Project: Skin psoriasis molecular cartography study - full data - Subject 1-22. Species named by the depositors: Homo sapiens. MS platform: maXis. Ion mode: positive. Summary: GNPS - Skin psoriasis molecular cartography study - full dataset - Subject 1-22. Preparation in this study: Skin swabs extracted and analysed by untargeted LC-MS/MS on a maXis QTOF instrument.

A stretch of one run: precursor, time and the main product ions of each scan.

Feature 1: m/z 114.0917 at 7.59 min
s (>30%): 91.0076 102.0060 114.0894

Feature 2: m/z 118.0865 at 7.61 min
s (>30%): 118.0863
m (10-30%): 99.5117 108.5156 115.9618

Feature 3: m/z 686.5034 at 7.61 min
s (>30%): 89.0601 134.0859 211.0451 283.1499 296.8529 365.8200 652.2129 684.6469 686.5059
m (10-30%): 311.0129 337.0008 354.3001 358.7595 454.8700 463.8643 465.2911 483.3882 497.2894 502.8329 558.7023 575.7750 587.2465 590.9473 638.2708 652.0961 656.2858 684.5324
w (<10%): 297.0310 309.2799 519.2807 648.1577

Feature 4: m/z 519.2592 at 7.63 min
s (>30%): 519.2567
m (10-30%): 197.2287 217.9743 228.1996 271.8150 302.8838 306.1586 308.1305 317.9540 336.7670 343.7784 363.1668 365.1698 409.2257 420.2455 424.8058 430.1943 476.2897 484.8224 504.2243 515.8566
w (<10%): 364.1752 463.2304

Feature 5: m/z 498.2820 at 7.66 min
s (>30%): 498.2800
m (10-30%): 90.9545 107.9654 119.9755 123.0390 133.0841 177.1261 226.9522 324.9291 329.2903 339.9412 343.0602 347.3409 385.1600 411.2714 417.7309 435.3557 441.2107 442.2286 443.2264 453.9121 462.9697 479.3931 480.4161 495.5751
w (<10%): 162.8454 235.0524 426.7668 451.2942 480.3856 490.8820

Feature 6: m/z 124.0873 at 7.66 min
s (>30%): 75.3767 124.0871
w (<10%): 117.6074

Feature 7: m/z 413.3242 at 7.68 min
s (>30%): 413.3276
m (10-30%): 147.0021 162.0245 267.1160 275.1157 286.3163 367.2700 367.8645 375.1793 384.7076 411.2552
w (<10%): 378.2583

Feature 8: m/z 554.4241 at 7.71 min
s (>30%): 95.0105 133.0886 272.2676 319.8285 328.1982 554.4286
m (10-30%): 115.9660 155.1826 183.9073 268.9353 281.9268 321.9188 395.8727 447.2575 497.2848 509.4070 528.9973 534.0754 537.3930 552.3719 552.8766
w (<10%): 271.7594 549.5395

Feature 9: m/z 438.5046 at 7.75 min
s (>30%): 87.9742 123.1140 133.0084 243.1179 252.1458 255.8113 310.0320 312.7612 331.2268 417.7838 417.8203 438.4993
m (10-30%): 322.0865 335.1858 379.7716 381.3267 397.2465 418.9060 436.7340

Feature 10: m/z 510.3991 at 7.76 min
s (>30%): 90.9734 135.0983 177.1123 271.8445 314.2747 361.8384 381.3266 382.3405 465.3796 466.3739 508.6068 510.4016
m (10-30%): 195.9272 258.9591 259.0903 326.8921 329.1784 354.8090 362.9434 384.8440 396.1971 421.8936 445.1032
w (<10%): 311.7424 507.4212

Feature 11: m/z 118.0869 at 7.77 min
s (>30%): 118.0878
m (10-30%): 76.6123

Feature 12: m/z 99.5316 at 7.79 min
s (>30%): 99.5116

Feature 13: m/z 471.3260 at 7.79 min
s (>30%): 471.3279
m (10-30%): 140.0719 205.1349 218.9117 244.9688 261.0556 288.8482 307.1056 311.1215 322.8290 383.8853 421.2447 469.3681
w (<10%): 268.8310 433.7437 436.8046

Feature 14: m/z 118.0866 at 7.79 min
s (>30%): 118.0867
m (10-30%): 86.2376 101.8173

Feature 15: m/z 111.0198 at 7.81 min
s (>30%): 97.0051 99.9722 106.0201 107.0152 108.0170 109.0173 111.0169

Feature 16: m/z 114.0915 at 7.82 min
s (>30%): 114.0913
m (10-30%): 111.0546

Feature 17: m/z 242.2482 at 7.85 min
s (>30%): 95.0919 105.0338 138.9073 193.7822 242.2467
m (10-30%): 207.1299

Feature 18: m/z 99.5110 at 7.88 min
s (>30%): 88.0245

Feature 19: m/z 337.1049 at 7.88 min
s (>30%): 184.8870 203.1804 225.1318 332.2257 337.1084
m (10-30%): 310.8512 319.3200 328.8501
w (<10%): 98.9748

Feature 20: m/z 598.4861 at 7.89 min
s (>30%): 141.1726 213.1409 308.2316 367.2658 418.8364 498.2690 598.4813
m (10-30%): 83.0842 85.0986 89.0646 109.0961 172.9886 184.8870 200.9452 239.1509 271.2645 299.2927 301.2149 311.0195 313.2040 373.2638 392.8720 408.2971 447.2823 448.7592 506.3466 537.4294 539.0851 545.3250 581.4695 581.5031
w (<10%): 175.8450 257.9905 383.1802 535.7440 537.8765

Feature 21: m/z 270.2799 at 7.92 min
s (>30%): 270.2772
w (<10%): 184.8900

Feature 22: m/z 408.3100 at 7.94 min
s (>30%): 81.0278 94.0268 108.0398 125.0050 137.0649 183.0511 192.1340 207.1558 220.1695 221.1752 221.2061 222.1829 226.9792 229.9208 236.1571 237.1602 250.1705 250.1913 251.1746 266.1722 283.2670 284.2682 354.1879 362.2433 362.2887 363.3111 406.1875
m (10-30%): 221.9370 391.3019
w (<10%): 217.0246

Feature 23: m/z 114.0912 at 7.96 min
s (>30%): 114.0904
m (10-30%): 93.4994

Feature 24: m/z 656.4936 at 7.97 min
s (>30%): 96.9229 133.0841 177.1129 200.9567 216.9279 232.8753 245.0715 256.8872 283.1566 283.1800 336.8913 337.1140 357.3676 365.1360 455.3110 494.1557 520.4365 527.7865 547.1052 591.7692 611.4775 632.6332 634.6699 638.3010 642.0180 654.9268
m (10-30%): 241.0394 260.0385 260.1026

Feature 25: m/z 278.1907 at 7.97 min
s (>30%): 97.9925 117.0669 149.0314 165.0753 167.0376 192.9998 232.1326 233.1356 235.8883 278.1938
m (10-30%): 105.0725 185.9077

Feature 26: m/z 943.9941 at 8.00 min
s (>30%): 236.0867 242.8451 300.8805 367.9827 406.7724 427.1733 441.0902 455.8963 510.6864 543.3727 571.7462 582.7025 594.6497 618.8582 619.3925 627.2890 701.7983 819.2054 842.4633 897.6763 898.4507 940.6215
m (10-30%): 627.1745 627.7272 650.7816 940.7922

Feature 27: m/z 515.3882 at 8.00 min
s (>30%): 126.0272 133.0657 154.0183 168.0359 174.1148 249.1338 266.1681 375.7108 376.0075 487.1233 515.3871
m (10-30%): 233.0693 304.8522 314.9305 346.7853 353.2642 377.7326 403.1679 459.3452 467.7168

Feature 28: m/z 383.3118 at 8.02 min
s (>30%): 383.3132
m (10-30%): 125.1360 184.0528 184.9899 314.7682 338.3412 338.3887 338.8350 338.9082 346.0157 348.3492 381.3187
w (<10%): 298.9594

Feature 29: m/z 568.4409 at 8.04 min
s (>30%): 97.0834 146.9322 568.4438
m (10-30%): 90.9715 226.9458 259.2086 280.8895 293.1616 340.0913 356.2070 408.9724 412.7602 429.9263 456.6988 466.6940 473.9584 478.5440 486.4038 524.4164 524.7715 531.7531 565.9142
w (<10%): 115.0472 151.8230 180.9055 246.3084 367.1822 423.5161 424.7279 425.1664

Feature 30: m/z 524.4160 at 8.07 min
s (>30%): 479.3969 524.4139
m (10-30%): 162.9063 197.2233 271.3172 273.1047 284.1911 285.2846 321.2094 337.1066 376.8484 382.3406 417.3369 419.1868 421.2529 426.7791 431.3911 470.7615 480.4031 480.4771 482.2610 507.4303 520.1870 522.5928
w (<10%): 345.7238 481.2357 504.7112 513.6063

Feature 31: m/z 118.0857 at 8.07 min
s (>30%): 100.0418 118.0861

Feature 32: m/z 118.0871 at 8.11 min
s (>30%): 118.0854
m (10-30%): 118.2312

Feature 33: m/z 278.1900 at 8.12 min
s (>30%): 80.9473 91.0569 97.0678 123.1184 144.9797 176.9726 179.0813 191.0934 195.1016 203.0871 233.1343 235.9004 251.9059 258.9943
m (10-30%): 184.8791 243.0403

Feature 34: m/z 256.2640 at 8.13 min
s (>30%): 256.2631
m (10-30%): 108.1205 125.0272 140.0014 172.8843 192.8784 195.9106 196.0776 233.9050 251.1116
w (<10%): 156.8862 210.8864 254.2876

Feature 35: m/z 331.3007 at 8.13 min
s (>30%): 99.0601 105.0318 131.0850 147.9486 149.0566 151.1454 189.0189 218.8706 265.8894 313.2874 314.8391 329.2870 331.2986
m (10-30%): 224.8936 296.2881
w (<10%): 251.8146

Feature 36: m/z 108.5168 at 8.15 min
s (>30%): 98.0102

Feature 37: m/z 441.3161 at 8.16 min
s (>30%): 441.3153
m (10-30%): 90.9772 107.9613 184.8900 192.0069 216.9016 226.9571 233.0816 295.0335 306.8863 323.2650 357.8112 387.1603 393.8148 397.1713 398.2655 401.7883 422.9602 438.5150 439.4930
w (<10%): 243.1644 263.0928 347.7784 395.7819

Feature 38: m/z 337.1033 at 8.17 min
s (>30%): 190.9011 192.9971 227.2399 233.1696 300.8152 337.1014
m (10-30%): 109.1045 176.0272 184.8846 209.0111
w (<10%): 151.0989

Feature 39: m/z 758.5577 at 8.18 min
s (>30%): 133.0839 161.0833 177.1153 184.0662 216.9306 252.8690 262.8410 391.8404 432.7461 525.6871 593.0507 652.5624 742.5012 758.5553
m (10-30%): 205.0948 226.8801 275.0660 314.2110 337.1026 338.1253 384.3174 442.3224 548.3932 560.9358 577.7842 580.6118 647.6003 659.0482 661.4848 662.3696 664.7355 673.0078 687.0773 691.6130 741.9759

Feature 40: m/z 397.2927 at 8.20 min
s (>30%): 397.2899
m (10-30%): 145.0944 177.0041 187.0258 229.0531 316.8593 332.8092 340.8907 349.1991 349.2325 371.2002 394.3903
w (<10%): 175.1023 183.0669 185.8830 246.9513 326.8414 392.7497 394.3508
